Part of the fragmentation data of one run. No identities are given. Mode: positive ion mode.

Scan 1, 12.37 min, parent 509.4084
509.4083, 100; 133.1018, 5; 333.2248, 5; 290.2049, 5; 117.1006, 5; 289.1927, 4; 345.2203, 4; 505.3893, 4; 257.2715, 4; 506.8956, 4; 228.2028, 4; 144.0918, 3; 448.3479, 3; 62.9080, 3; 252.9945, 3; 199.1164, 3; 251.2144, 3; 321.2084, 3; 153.0388, 3; 471.1495, 3; 184.0911, 3; 188.1225, 3

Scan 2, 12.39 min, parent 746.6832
605.6427, 100; 606.6470, 52; 184.1012, 28; 265.2919, 10; 607.6465, 10; 267.3105, 8; 308.3414, 6; 341.3575, 5; 339.3422, 5; 603.6249, 4; 135.1384, 4; 109.1180, 4; 310.3590, 4; 185.1021, 3; 95.0995, 3; 111.1323, 3; 137.1530, 3; 121.1177, 2; 266.2982, 2; 604.6204, 2; 163.1722, 2; 149.1531, 2

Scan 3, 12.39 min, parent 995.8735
995.8745, 100; 749.6217, 4; 808.7037, 4; 257.2886, 2; 603.6183, 2; 266.2088, 2; 134.1172, 2; 144.0894, 2; 276.1734, 2; 576.1274, 2; 175.1611, 2; 340.9612, 2; 274.1685, 2; 95.0977, 2; 526.4131, 2; 994.0023, 2; 177.1419, 2; 633.5217, 1; 147.0072, 1; 858.6324, 1; 502.4075, 1; 129.1295, 1

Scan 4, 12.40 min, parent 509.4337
509.4334, 100; 377.2752, 8; 399.3336, 6; 385.3134, 5; 177.1361, 4; 389.3116, 4; 289.2092, 4; 331.2707, 4; 305.2005, 4; 447.3677, 3; 505.4135, 3; 333.2371, 3; 421.7452, 3; 347.2556, 3; 333.6557, 3; 175.1716, 3; 400.3300, 3; 155.0325, 3; 176.0251, 3; 195.0963, 3; 271.1355, 3; 350.0286, 3

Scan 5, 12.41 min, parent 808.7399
184.1090, 100; 147.0100, 95; 808.7397, 65; 625.6378, 58; 805.7559, 53; 749.6536, 53; 806.7599, 41; 626.6406, 27; 750.6564, 20; 603.6529, 19; 604.6549, 9; 627.6430, 7; 751.6602, 7; 465.3293, 5; 605.6570, 5; 625.7222, 3; 185.1120, 3; 263.2894, 3; 148.0130, 3; 502.4268, 2; 469.3608, 2; 151.1791, 2

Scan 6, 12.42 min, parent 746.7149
605.6666, 100; 606.6714, 66; 184.1093, 30; 607.6740, 14; 265.3054, 9; 308.3569, 8; 341.3690, 7; 267.3183, 7; 603.6472, 6; 135.1447, 6; 339.3538, 6; 310.3691, 6; 95.1031, 5; 121.1254, 5; 109.1224, 4; 137.1590, 4; 149.1601, 3; 247.2882, 3; 151.1771, 3; 153.1558, 3; 604.6607, 3; 185.1134, 2

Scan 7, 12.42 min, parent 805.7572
805.7566, 100; 147.0106, 27; 625.6375, 24; 749.6542, 20; 603.6503, 10; 184.1091, 9; 626.6421, 7; 750.6581, 6; 604.6522, 3; 263.2891, 2; 504.4434, 2; 465.3297, 2; 502.4259, 2; 524.4138, 1; 751.6655, 1; 506.4584, 1; 111.1378, 1; 148.0182, 1; 163.1809, 1; 443.3402, 1; 503.4297, 1; 245.2736, 1

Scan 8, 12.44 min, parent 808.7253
805.7424, 100; 184.1059, 85; 147.0076, 76; 806.7454, 70; 808.7250, 58; 625.6259, 48; 749.6400, 45; 603.6400, 29; 750.6426, 21; 626.6298, 21; 604.6429, 8; 751.6434, 7; 627.6367, 6; 185.1098, 5; 123.1379, 3; 465.3213, 3; 524.3988, 3; 263.2893, 3; 805.8416, 2; 109.1197, 2; 125.0220, 2; 506.4436, 2

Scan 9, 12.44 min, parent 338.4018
135.1391, 100; 149.1581, 60; 107.1049, 59; 321.3712, 51; 163.1760, 50; 338.4025, 44; 139.1358, 42; 121.1214, 42; 114.1108, 38; 303.3576, 36; 97.1176, 34; 164.1844, 32; 95.1016, 29; 123.1364, 29; 97.0822, 27; 237.2619, 27; 153.1550, 26; 111.0999, 24; 100.0925, 23; 128.1286, 23; 191.2145, 23; 125.1185, 23

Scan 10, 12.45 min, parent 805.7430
805.7429, 100; 147.0076, 21; 625.6245, 16; 749.6407, 14; 603.6407, 7; 184.1047, 4; 626.6309, 4; 750.6423, 4; 604.6425, 2; 465.3186, 1; 502.4231, 1; 263.2849, 1; 185.1125, 1; 361.3812, 1; 148.0109, 1; 749.7581, 1; 506.4490, 1; 121.1227, 1; 308.3513, 1

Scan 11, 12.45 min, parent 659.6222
659.6236, 100; 118.1166, 1; 657.6736, 1; 420.7670, 1; 541.9309, 1; 485.0448, 1; 607.5289, 1; 656.1706, 1; 184.1119, 1; 329.3630, 1; 204.1298, 1; 403.3195, 1; 248.1289, 1; 584.3765, 1; 482.8320, 1; 331.2453, 1; 532.2882, 1; 205.1279, 1; 192.0636, 1; 198.0326, 1; 398.3128, 1; 603.4346, 1

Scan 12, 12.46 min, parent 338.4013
135.1408, 100; 107.1038, 80; 111.0999, 77; 321.3720, 74; 139.1343, 73; 121.1220, 65; 114.1103, 62; 149.1578, 60; 100.0921, 57; 338.3998, 52; 125.1174, 49; 109.1216, 49; 95.1023, 49; 303.3585, 48; 128.1298, 42; 177.1952, 41; 163.1771, 37; 247.2856, 33; 97.0808, 33; 153.1521, 31; 97.1173, 28; 219.2501, 26

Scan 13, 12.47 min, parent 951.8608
951.8611, 100; 147.0116, 2; 221.1775, 2; 184.1065, 2; 204.1221, 2; 808.7160, 1; 782.7070, 1; 176.1711, 1; 749.6384, 1; 502.4171, 1; 320.0846, 1; 947.8963, 1; 810.7248, 1; 559.3291, 1; 79.0927, 1; 125.1576, 1; 175.1593, 1; 185.1104, 1; 382.0290, 1; 809.7265, 1; 303.0503, 1; 242.3042, 1

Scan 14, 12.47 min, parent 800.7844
184.1053, 100; 301.3256, 40; 213.2576, 29; 257.2912, 17; 175.1631, 15; 191.1608, 14; 800.7827, 12; 502.4206, 11; 329.3609, 11; 185.1089, 11; 113.1525, 11; 359.3726, 10; 117.1100, 10; 302.3287, 9; 285.3283, 9; 749.6555, 9; 147.0072, 8; 504.4315, 8; 111.1352, 7; 662.7410, 7; 506.4444, 6; 798.7430, 6

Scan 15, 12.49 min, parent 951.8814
951.8829, 100; 147.0100, 2; 184.1087, 2; 809.7402, 1; 502.4252, 1; 285.3350, 1; 221.1793, 1; 133.1155, 1; 286.3332, 1; 504.4453, 1; 783.7281, 1; 603.6534, 1; 606.6661, 1; 810.7454, 1; 254.1860, 1; 808.7444, 1; 841.5238, 1; 630.7444, 1; 170.9528, 1; 185.1144, 1; 206.1299, 1; 291.1977, 1

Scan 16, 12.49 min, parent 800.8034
184.1101, 100; 301.3328, 28; 213.2624, 21; 257.2943, 13; 285.3358, 12; 147.0091, 8; 625.6361, 8; 504.4404, 8; 302.3387, 7; 214.2648, 7; 175.1674, 7; 506.4568, 6; 177.1454, 6; 113.1542, 6; 359.3837, 6; 191.1659, 6; 750.6452, 5; 800.8082, 5; 133.1114, 5; 604.6654, 5; 786.7531, 5; 603.6479, 5

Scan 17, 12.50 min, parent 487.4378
487.4384, 100; 256.0021, 9; 485.4269, 9; 331.2810, 8; 443.4063, 8; 447.3799, 7; 147.0770, 7; 144.1027, 7; 175.0211, 7; 221.1883, 7; 398.3526, 7; 240.1390, 6; 198.1653, 6; 224.0747, 6; 471.4216, 6; 159.1302, 6; 380.0079, 6; 455.4084, 6; 261.1388, 6; 367.3347, 6; 413.4028, 6; 485.4655, 6

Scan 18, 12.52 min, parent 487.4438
487.4429, 100; 333.2542, 24; 215.1772, 14; 99.0000, 13; 458.4096, 12; 127.0979, 12; 117.1200, 12; 310.1756, 11; 167.0473, 11; 273.0981, 11; 125.0864, 11; 425.1388, 11; 429.4454, 11; 228.0824, 10; 480.3956, 10; 211.0285, 10; 219.2144, 10; 448.3955, 10; 344.0222, 10; 435.0498, 10; 289.2200, 10; 147.1487, 10

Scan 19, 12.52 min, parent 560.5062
560.5073, 100; 557.5546, 10; 558.5589, 7; 419.3138, 7; 506.4683, 5; 289.2201, 5; 378.2922, 5; 333.2617, 5; 163.0504, 5; 447.3864, 4; 399.3530, 4; 429.3658, 4; 273.2196, 3; 354.1395, 3; 166.1006, 3; 507.4721, 3; 124.1058, 3; 181.0501, 3; 152.0896, 3; 301.3395, 3; 556.7932, 3; 208.1723, 3

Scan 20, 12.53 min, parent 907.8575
907.8580, 100; 306.0453, 14; 307.0410, 4; 284.0568, 3; 104.1308, 2; 304.0494, 2; 186.1106, 2; 604.6725, 2; 308.0448, 1; 97.0534, 1; 603.6637, 1; 904.4505, 1; 117.1157, 1; 329.0649, 1; 544.8911, 1; 162.1833, 1; 260.9895, 1; 396.2493, 1; 806.7739, 1; 184.1086, 1; 204.1268, 1; 396.2809, 1

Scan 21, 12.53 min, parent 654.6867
271.3183, 100; 213.2650, 44; 284.3486, 33; 329.3727, 32; 113.1539, 32; 272.3225, 29; 186.1133, 27; 466.8286, 22; 391.6682, 21; 506.4604, 21; 321.0387, 21; 323.1508, 20; 214.2713, 19; 308.2844, 18; 544.6080, 18; 104.1021, 18; 321.1705, 18; 97.1083, 17; 104.1264, 17; 273.3182, 17; 330.3828, 17; 109.0872, 17

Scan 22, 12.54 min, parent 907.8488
907.8506, 100; 306.0415, 10; 307.0388, 3; 184.1114, 2; 186.1164, 2; 603.6522, 2; 102.1128, 2; 204.1329, 1; 521.5403, 1; 904.9176, 1; 303.0543, 1; 308.0489, 1; 322.0787, 1; 905.5350, 1; 304.0429, 1; 259.0015, 1; 179.1697, 1; 506.4603, 1; 887.7366, 1; 147.0099, 1; 905.6846, 1; 449.3000, 1

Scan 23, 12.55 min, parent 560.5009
560.5005, 100; 133.1113, 9; 506.4614, 9; 117.1121, 9; 377.2899, 8; 447.3762, 8; 289.2158, 7; 177.1486, 7; 157.1482, 7; 333.2590, 7; 420.3201, 7; 507.4764, 6; 334.2606, 6; 557.5542, 6; 429.3632, 6; 421.3215, 5; 125.0276, 5; 515.5016, 5; 335.2340, 5; 415.3383, 5; 184.1089, 5; 173.1488, 5

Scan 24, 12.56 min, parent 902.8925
257.2999, 100; 177.1473, 60; 285.3348, 45; 184.1143, 40; 902.8962, 36; 213.2616, 31; 519.5367, 21; 301.3358, 21; 284.0618, 20; 135.1266, 19; 233.2221, 18; 133.1127, 18; 175.1296, 18; 345.3718, 17; 603.6552, 17; 175.1665, 17; 161.1484, 17; 281.0470, 17; 129.1192, 17; 286.3386, 16; 235.2026, 15; 258.3025, 15

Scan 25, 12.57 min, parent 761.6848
184.0994, 100; 761.6805, 35; 185.1020, 6; 125.0166, 2; 186.1023, 1

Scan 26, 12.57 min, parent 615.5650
615.5660, 100; 612.5222, 4; 613.0121, 3; 612.0047, 2; 341.0034, 2; 226.0176, 2; 204.1163, 2; 174.0943, 2; 379.3427, 2; 184.0991, 2; 161.1005, 2; 515.3167, 2; 229.1003, 2; 555.9196, 2; 365.1714, 2; 365.7719, 2; 525.3035, 2; 238.0901, 2; 612.1497, 2; 228.1685, 2; 289.2166, 2; 572.3168, 2

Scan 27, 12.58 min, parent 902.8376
257.2830, 100; 177.1357, 54; 902.8408, 46; 169.2198, 42; 519.4936, 37; 213.2487, 35; 301.3172, 32; 285.3207, 30; 241.2839, 27; 461.4462, 26; 117.1070, 26; 403.3988, 25; 113.1462, 23; 603.6093, 23; 184.1012, 22; 624.9844, 20; 176.1604, 19; 235.1891, 18; 131.1257, 18; 345.3481, 18; 127.1673, 17; 197.2547, 16

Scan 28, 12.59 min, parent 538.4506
538.4500, 100; 289.2002, 11; 377.2660, 6; 506.4294, 5; 184.1009, 5; 389.3007, 5; 505.4024, 4; 535.4396, 4; 165.0479, 4; 127.0015, 4; 117.0774, 4; 371.3437, 4; 378.2787, 4; 163.0491, 4; 166.1094, 4; 393.3145, 3; 355.0805, 3; 124.8467, 3; 169.1025, 3; 344.0091, 3; 175.1528, 3; 207.2038, 3

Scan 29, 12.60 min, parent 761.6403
184.0887, 100; 761.6364, 41; 185.0916, 6; 125.0105, 2; 186.0918, 1

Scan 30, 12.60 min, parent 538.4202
538.4200, 100; 377.2459, 7; 177.1317, 6; 133.0934, 5; 289.1858, 5; 333.2140, 5; 290.1906, 4; 385.2829, 4; 478.3620, 4; 502.3690, 4; 506.3695, 4; 393.2367, 3; 506.3996, 3; 345.2173, 3; 157.0274, 3; 173.0211, 3; 449.3353, 3; 500.5661, 3; 427.3640, 3; 260.0467, 3; 149.0724, 3; 163.0267, 3

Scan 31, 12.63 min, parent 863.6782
863.6793, 100; 603.5644, 8; 184.0810, 8; 506.3881, 4; 146.9901, 3; 604.5636, 3; 860.7301, 3; 502.3603, 3; 605.5623, 3; 666.5204, 2; 264.2765, 2; 611.4618, 2; 286.0125, 2; 249.2838, 2; 463.9309, 2; 138.0620, 2; 109.1037, 2; 545.1116, 2; 718.9026, 2; 332.0589, 2; 554.3910, 2; 532.4234, 1

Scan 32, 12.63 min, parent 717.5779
717.5792, 100; 184.0816, 35; 538.5430, 8; 339.3059, 3; 300.3037, 3; 282.2919, 3; 539.5435, 3; 264.2757, 3; 125.0047, 3; 556.5557, 2; 318.3157, 2; 185.0826, 2; 579.5480, 2; 577.5455, 2; 139.9916, 1; 464.2336, 1; 268.1187, 1; 254.1088, 1; 395.4638, 1; 557.5618, 1; 708.6212, 1; 603.5638, 1

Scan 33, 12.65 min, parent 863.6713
863.6707, 100; 603.5525, 4; 184.0794, 2; 604.5514, 2; 502.3438, 1; 301.2841, 1; 447.2895, 1; 390.3222, 1; 353.0533, 1; 827.2961, 1; 602.5505, 1; 564.2864, 1; 676.6545, 1; 786.6172, 1; 352.6687, 1; 255.9985, 1; 573.2652, 1; 700.0210, 1; 147.1215, 1; 518.8334, 1; 809.6161, 1; 487.9698, 1

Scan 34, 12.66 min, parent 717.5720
717.5721, 100; 184.0800, 18; 264.2766, 3; 282.2852, 3; 185.0848, 2; 538.5360, 2; 283.2961, 2; 666.5096, 1; 474.8943, 1; 556.5455, 1; 300.3009, 1; 377.3117, 1; 378.2854, 1; 539.5376, 1; 124.0929, 1; 339.2939, 1; 509.9610, 1; 542.4981, 1; 706.8695, 1; 204.0949, 1; 301.3026, 1; 180.8628, 1

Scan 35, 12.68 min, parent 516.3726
516.3725, 100; 69.0493, 8; 506.3549, 7; 333.1939, 7; 257.2484, 7; 447.3020, 6; 149.1391, 6; 177.1184, 6; 389.2473, 6; 445.2840, 6; 331.8155, 5; 382.7427, 5; 472.2183, 5; 124.0822, 5; 175.1396, 5; 123.1142, 5; 219.9975, 5; 184.1254, 5; 291.2272, 5; 126.9818, 5; 389.1509, 5; 180.1043, 5

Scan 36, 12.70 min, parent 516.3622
516.3623, 100; 273.1709, 12; 184.9805, 7; 427.3051, 6; 400.2797, 5; 326.2845, 5; 505.3370, 5; 257.2443, 5; 169.1952, 5; 333.1834, 5; 133.0946, 4; 513.4147, 4; 259.9902, 4; 429.3183, 4; 441.3204, 4; 457.3055, 4; 457.3991, 4; 285.2820, 4; 500.7075, 4; 178.1163, 4; 185.0616, 4; 507.3344, 4

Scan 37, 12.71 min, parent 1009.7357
1009.7349, 100; 407.8995, 4; 507.3648, 4; 390.9083, 3; 749.5030, 3; 389.9112, 3; 184.0567, 3; 786.5989, 3; 330.3045, 3; 389.2375, 3; 176.1375, 3; 405.9026, 3; 394.0840, 3; 369.3449, 3; 146.9799, 3; 916.1573, 3; 998.5468, 3; 119.1001, 3; 266.9885, 3; 213.9588, 3; 213.2257, 3; 340.0939, 3

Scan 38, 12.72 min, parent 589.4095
589.4104, 100; 333.1848, 11; 289.1602, 8; 144.0742, 7; 282.2773, 7; 378.2106, 6; 255.1571, 6; 399.2702, 6; 144.0933, 5; 251.1784, 5; 587.4185, 5; 377.2156, 5; 243.0853, 5; 516.1793, 5; 300.1526, 4; 335.3342, 4; 385.2523, 4; 413.7778, 4; 117.0912, 4; 447.2890, 4; 199.1375, 4; 506.3640, 4

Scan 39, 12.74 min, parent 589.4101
589.4116, 100; 333.1887, 13; 587.4557, 8; 289.1607, 7; 389.2057, 6; 184.0756, 6; 581.6959, 6; 458.3011, 6; 145.0757, 5; 177.1203, 5; 206.0721, 5; 433.2775, 5; 415.2634, 5; 491.3888, 5; 389.2534, 5; 299.3166, 4; 341.1874, 4; 133.0809, 4; 559.1136, 4; 125.1316, 4; 193.1209, 4; 249.0472, 4

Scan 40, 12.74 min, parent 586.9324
377.2159, 100; 184.0747, 94; 437.2328, 81; 333.1888, 79; 275.9886, 78; 448.3008, 74; 249.1162, 63; 206.1434, 58; 124.0798, 58; 132.0716, 58; 131.0638, 56; 170.9945, 54; 545.4780, 53; 571.4152, 52; 471.3244, 51; 178.0872, 50; 213.2211, 50; 548.0112, 50; 166.0941, 50; 215.1294, 49; 435.3861, 49; 352.0263, 48

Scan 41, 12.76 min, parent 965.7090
965.7125, 100; 808.5787, 4; 184.0691, 4; 478.3371, 3; 204.0866, 3; 809.5893, 3; 146.9795, 2; 174.1332, 2; 787.6178, 2; 498.1537, 2; 668.1923, 2; 405.9260, 2; 605.5643, 2; 616.6964, 2; 169.1954, 2; 185.0699, 2; 900.8742, 2; 177.1139, 2; 741.6414, 2; 794.2167, 2; 178.1138, 2; 382.2031, 2

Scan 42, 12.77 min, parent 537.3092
537.3066, 100; 535.3271, 16; 280.9743, 15; 104.1108, 13; 264.2653, 12; 395.9214, 12; 357.0492, 11; 297.9495, 10; 506.3518, 10; 190.1009, 10; 377.2220, 10; 412.7680, 9; 282.9436, 9; 283.2780, 9; 535.2757, 9; 173.0149, 9; 227.9748, 9; 306.0150, 8; 254.9256, 8; 327.0327, 8; 410.9326, 8; 302.1537, 8

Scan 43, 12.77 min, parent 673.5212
673.5222, 100; 494.1688, 3; 399.0045, 2; 226.9585, 2; 521.2775, 2; 590.4010, 2; 388.0466, 1; 500.2277, 1; 561.4099, 1; 403.2404, 1; 184.0732, 1; 233.1723, 1; 167.0690, 1; 371.9054, 1; 303.1772, 1; 499.3567, 1; 616.0450, 1; 637.5276, 1; 104.1230, 1; 180.1277, 1; 427.3112, 1; 282.0782, 1

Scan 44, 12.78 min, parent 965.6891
965.6909, 100; 204.0794, 2; 387.9131, 2; 502.3300, 1; 404.9260, 1; 223.1606, 1; 884.0563, 1; 241.2483, 1; 304.9906, 1; 197.2222, 1; 267.2544, 1; 611.6583, 1; 405.9220, 1; 963.3027, 1; 961.7216, 1; 963.7504, 1; 142.1594, 1; 198.2201, 1; 438.2144, 1; 956.3392, 1; 132.1077, 1; 396.2295, 1

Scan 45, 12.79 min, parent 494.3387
494.3366, 100; 391.9442, 10; 101.0906, 9; 144.0689, 8; 102.0903, 8; 367.2814, 8; 295.1262, 8; 201.0088, 8; 448.0263, 8; 147.1100, 8; 163.0200, 7; 329.1609, 7; 332.2044, 7; 174.0665, 7; 95.0810, 7; 181.0160, 7; 229.0517, 7; 333.7968, 7; 294.9521, 7; 117.0845, 7; 289.1616, 7; 133.0896, 7

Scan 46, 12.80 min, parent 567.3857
567.3860, 100; 289.1544, 10; 377.2033, 10; 133.0804, 5; 506.3435, 5; 177.1087, 4; 333.1909, 4; 423.0833, 3; 564.3796, 3; 502.3379, 3; 505.3265, 3; 273.1609, 3; 197.1162, 3; 102.0642, 3; 393.2163, 3; 248.9573, 3; 483.2914, 3; 131.0724, 3; 371.2401, 3; 176.0654, 3; 109.1016, 3; 237.0886, 3

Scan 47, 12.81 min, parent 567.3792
567.3782, 100; 377.1972, 8; 375.1807, 6; 289.1513, 5; 506.3279, 5; 331.1969, 5; 313.1856, 4; 144.9803, 4; 177.1091, 4; 294.9525, 4; 334.8546, 3; 270.2349, 3; 491.2061, 3; 389.2315, 3; 531.3755, 3; 144.0710, 3; 532.7464, 3; 182.0399, 3; 190.9839, 3; 565.3601, 3; 102.0652, 3; 262.9554, 3

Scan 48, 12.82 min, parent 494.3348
494.3366, 100; 157.9676, 13; 184.0680, 12; 492.4051, 11; 407.0927, 11; 322.0880, 11; 370.2282, 11; 95.0801, 11; 295.1095, 11; 345.1794, 11; 103.0738, 10; 251.1298, 10; 284.9544, 10; 369.2132, 10; 213.1129, 10; 255.1271, 9; 297.8853, 9; 337.0442, 9; 409.0281, 9; 492.2860, 9; 238.9460, 9; 133.0836, 9

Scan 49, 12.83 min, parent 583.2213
583.2202, 100; 419.5022, 12; 341.1768, 11; 462.9753, 11; 145.0976, 10; 390.7369, 10; 191.0883, 10; 242.9664, 9; 293.1391, 9; 563.3579, 9; 95.0801, 9; 133.9933, 9; 305.9220, 9; 505.3465, 9; 233.2135, 8; 178.1560, 8; 361.4422, 8; 538.9120, 8; 547.9290, 8; 182.9878, 8; 301.1292, 8; 475.9731, 8

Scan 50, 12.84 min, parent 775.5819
775.5815, 100; 184.0708, 58; 631.5583, 6; 632.5604, 6; 185.0728, 4; 591.5450, 3; 339.2935, 3; 521.2495, 3; 633.5809, 3; 165.1570, 3; 633.5891, 3; 465.2369, 3; 265.2501, 2; 634.5761, 2; 212.0621, 2; 264.8593, 2; 608.1644, 2; 149.1339, 2; 336.3251, 2; 117.0899, 2; 274.0900, 2; 256.9547, 2

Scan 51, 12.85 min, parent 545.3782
545.3769, 100; 333.1860, 11; 109.0965, 7; 417.2418, 6; 270.1291, 5; 184.0743, 5; 447.2791, 5; 334.1758, 5; 155.0043, 5; 448.3504, 5; 195.0663, 5; 374.6931, 5; 166.9977, 4; 275.1342, 4; 294.1702, 4; 505.3238, 4; 506.3462, 4; 543.2365, 4; 107.0816, 4; 166.0845, 4; 178.0322, 4; 381.2550, 4

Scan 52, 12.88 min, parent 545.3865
545.3875, 100; 333.1872, 11; 184.0726, 8; 334.1799, 7; 389.2169, 5; 389.2502, 5; 543.3823, 4; 289.1627, 4; 447.2848, 4; 429.2777, 4; 102.0687, 4; 448.2993, 4; 363.3051, 4; 450.5063, 4; 506.3412, 4; 263.8065, 4; 270.1364, 4; 307.1647, 3; 443.2872, 3; 177.1125, 3; 177.1422, 3; 311.2332, 3

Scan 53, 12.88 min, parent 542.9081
540.2141, 100; 371.2467, 73; 541.2127, 72; 333.1898, 69; 184.0775, 59; 213.2219, 58; 289.1640, 50; 175.1339, 46; 427.3033, 43; 331.2062, 43; 334.1899, 43; 389.2094, 42; 447.2897, 39; 175.0215, 37; 183.0991, 37; 249.1611, 37; 471.3434, 37; 381.2530, 36; 178.1127, 35; 308.1165, 35; 487.3539, 35; 171.1043, 34

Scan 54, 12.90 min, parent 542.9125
333.1879, 100; 391.2732, 55; 389.2172, 55; 213.2234, 43; 505.3362, 43; 447.3010, 39; 506.3667, 36; 540.2249, 36; 285.2763, 34; 334.1992, 32; 472.3763, 31; 380.0627, 30; 212.0590, 29; 294.1609, 29; 371.2671, 28; 537.3320, 28; 154.1532, 28; 413.2992, 28; 185.0834, 27; 201.1315, 27; 164.8360, 27; 431.2754, 27

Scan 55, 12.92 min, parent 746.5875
605.5634, 100; 606.5674, 56; 184.0773, 47; 265.2590, 13; 607.5694, 12; 339.2976, 8; 308.3023, 8; 109.1037, 7; 341.3114, 7; 95.0871, 6; 267.2739, 5; 603.5471, 5; 123.1171, 3; 185.0809, 3; 111.1183, 3; 135.1190, 3; 165.1671, 3; 149.1351, 2; 151.1521, 2; 97.1029, 2; 266.2605, 2; 340.3016, 2

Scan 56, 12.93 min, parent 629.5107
629.5103, 100; 184.0744, 10; 124.0828, 6; 341.2212, 6; 200.0325, 6; 627.5938, 6; 150.1361, 6; 596.4406, 6; 443.2165, 5; 588.1276, 5; 278.1127, 5; 255.1729, 5; 279.1945, 5; 439.2957, 5; 613.4916, 5; 345.3202, 5; 470.0849, 5; 141.0800, 4; 210.9248, 4; 259.0262, 4; 234.0528, 4; 597.4440, 4

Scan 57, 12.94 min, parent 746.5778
605.5571, 100; 184.0755, 51; 606.5607, 50; 265.2548, 11; 607.5631, 11; 267.2728, 8; 341.3115, 7; 339.2941, 7; 603.5429, 6; 95.0872, 6; 109.1024, 5; 308.3001, 5; 310.3143, 5; 121.1015, 4; 604.5452, 4; 123.1185, 3; 249.2561, 3; 151.1483, 3; 311.3194, 3; 247.2444, 3; 185.0790, 3; 266.2596, 3

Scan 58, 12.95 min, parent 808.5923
184.0750, 100; 146.9831, 76; 808.5917, 62; 625.5243, 55; 749.5164, 52; 603.5366, 31; 750.5213, 25; 626.5262, 24; 604.5466, 11; 627.5364, 9; 465.2462, 8; 751.5252, 7; 185.0785, 6; 147.9862, 6; 605.5545, 5; 109.1032, 4; 123.1216, 4; 164.9924, 3; 208.0016, 3; 506.3605, 3; 528.3443, 3; 161.1307, 3

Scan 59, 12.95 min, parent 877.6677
877.6699, 100; 184.0745, 4; 502.3315, 4; 809.5981, 3; 603.5308, 3; 749.5287, 2; 874.6960, 2; 503.3299, 2; 183.2137, 2; 406.3369, 2; 185.0804, 2; 215.0884, 2; 298.1009, 2; 748.8571, 2; 197.2279, 2; 325.9629, 2; 388.3452, 2; 177.1147, 2; 326.8428, 2; 478.2214, 2; 277.9639, 2; 625.5200, 2

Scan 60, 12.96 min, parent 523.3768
523.3765, 100; 506.3478, 6; 505.3391, 5; 447.2928, 5; 171.0123, 4; 184.0730, 4; 216.1304, 3; 244.1062, 3; 492.3297, 3; 107.0821, 3; 398.3110, 3; 173.0093, 3; 207.0833, 3; 230.1588, 3; 499.3453, 3; 240.9148, 3; 219.0714, 3; 273.1694, 3; 439.4076, 3; 177.1142, 3; 205.1456, 3; 311.1238, 3

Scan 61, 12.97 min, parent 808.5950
146.9840, 100; 184.0765, 77; 808.5934, 59; 625.5234, 51; 749.5203, 41; 603.5427, 30; 626.5302, 24; 750.5240, 16; 465.2469, 10; 604.5458, 9; 627.5314, 7; 751.5332, 6; 524.3155, 5; 625.5956, 4; 207.9995, 4; 185.0784, 4; 147.9893, 4; 263.2361, 4; 605.5533, 4; 469.2714, 3; 95.0851, 3; 133.1025, 3

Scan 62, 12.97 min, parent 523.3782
523.3802, 100; 184.0746, 9; 505.3350, 8; 289.1695, 8; 399.2829, 8; 273.9561, 6; 413.2939, 6; 486.3601, 6; 503.4018, 6; 155.1893, 6; 185.0486, 6; 328.0381, 6; 249.1768, 5; 428.3172, 5; 200.0283, 5; 441.8585, 5; 244.8655, 5; 406.1060, 5; 435.2066, 5; 162.9201, 5; 482.2895, 5; 265.2760, 5

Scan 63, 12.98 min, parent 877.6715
877.6724, 100; 184.0751, 5; 808.5901, 4; 293.9862, 3; 604.5417, 3; 275.9724, 2; 749.5081, 2; 834.3982, 2; 345.1526, 2; 177.1206, 2; 125.8797, 2; 285.2835, 2; 434.7340, 2; 630.5407, 2; 600.6458, 2; 607.5786, 2; 715.5724, 2; 689.7181, 2; 506.3611, 2; 625.5262, 2; 322.0105, 2; 388.4407, 2

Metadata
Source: Homo sapiens
Mass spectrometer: maXis
Material: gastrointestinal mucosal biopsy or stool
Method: aqueous extract, maXis
Data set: Human dataset
